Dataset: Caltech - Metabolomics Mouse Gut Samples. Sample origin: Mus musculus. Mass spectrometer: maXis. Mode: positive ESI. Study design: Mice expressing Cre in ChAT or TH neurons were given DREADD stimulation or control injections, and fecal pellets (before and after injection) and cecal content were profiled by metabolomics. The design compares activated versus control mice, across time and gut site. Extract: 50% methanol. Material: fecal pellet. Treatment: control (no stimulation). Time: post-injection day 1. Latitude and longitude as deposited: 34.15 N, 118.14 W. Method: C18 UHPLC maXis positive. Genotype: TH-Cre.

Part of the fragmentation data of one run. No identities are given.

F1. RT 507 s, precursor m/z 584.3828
+++ (>25%): 584.381 / 584.881

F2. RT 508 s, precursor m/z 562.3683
+++ (>25%): 562.369
++ (5-25%): 559.129 / 559.425 / 560.140
+ (<5%): 560.417

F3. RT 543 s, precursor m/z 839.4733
+++ (>25%): 839.477
++ (5-25%): 479.266 / 567.319 / 568.319
+ (<5%): 184.891 / 295.154 / 751.423

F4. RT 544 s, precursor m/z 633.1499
+++ (>25%): 633.151
++ (5-25%): 184.891 / 355.073 / 357.064

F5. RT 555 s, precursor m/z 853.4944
+++ (>25%): 853.495
+ (<5%): 295.146 / 309.170 / 397.191 / 765.442

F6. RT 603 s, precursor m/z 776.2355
+++ (>25%): 299.059 / 355.069 / 356.069
++ (5-25%): 73.045 / 149.044 / 207.035 / 223.064 / 224.060 / 225.043 / 226.043 / 281.049 / 285.011 / 285.807 / 286.011 / 297.082 / 300.062 / 301.063 / 341.018 / 357.066 / 358.071 / 359.024 / 361.025 / 371.099 / 372.101 / 429.086 / 430.092 / 431.090 / 445.118

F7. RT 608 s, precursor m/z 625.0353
+++ (>25%): 622.029
++ (5-25%): 540.006 / 623.032
+ (<5%): 477.990 / 558.018

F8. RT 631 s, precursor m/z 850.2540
+++ (>25%): 299.062 / 355.071 / 356.073 / 359.027 / 371.100
++ (5-25%): 73.045 / 147.064 / 149.044 / 223.062 / 225.052 / 266.998 / 281.052 / 285.011 / 297.081 / 300.062 / 341.020 / 342.018 / 357.069 / 358.068 / 372.102 / 373.092 / 415.037 / 429.088 / 430.095 / 445.117
+ (<5%): 282.055 / 283.050 / 286.009 / 298.082 / 301.059 / 360.025 / 361.025 / 431.091

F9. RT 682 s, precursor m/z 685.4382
+++ (>25%): 685.437
+ (<5%): 559.520 / 560.523

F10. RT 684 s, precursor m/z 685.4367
+++ (>25%): 685.437
+ (<5%): 559.514 / 560.519

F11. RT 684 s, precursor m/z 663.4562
+++ (>25%): 439.205 / 495.269 / 496.268 / 551.333 / 607.393
++ (5-25%): 440.206 / 497.273 / 552.335 / 559.514 / 608.395 / 663.450

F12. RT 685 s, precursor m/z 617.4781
+++ (>25%): 559.516 / 560.525
++ (5-25%): 393.967 / 413.972 / 455.995 / 477.990 / 540.006 / 558.019
+ (<5%): 331.953 / 475.991 / 561.524

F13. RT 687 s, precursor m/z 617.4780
+++ (>25%): 540.011 / 559.517 / 560.520
++ (5-25%): 80.945 / 331.956 / 393.973 / 413.976 / 455.991 / 475.991 / 477.985 / 558.010 / 615.574

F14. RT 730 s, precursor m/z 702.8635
+++ (>25%): 226.951
++ (5-25%): 90.976 / 158.963 / 362.925 / 430.913
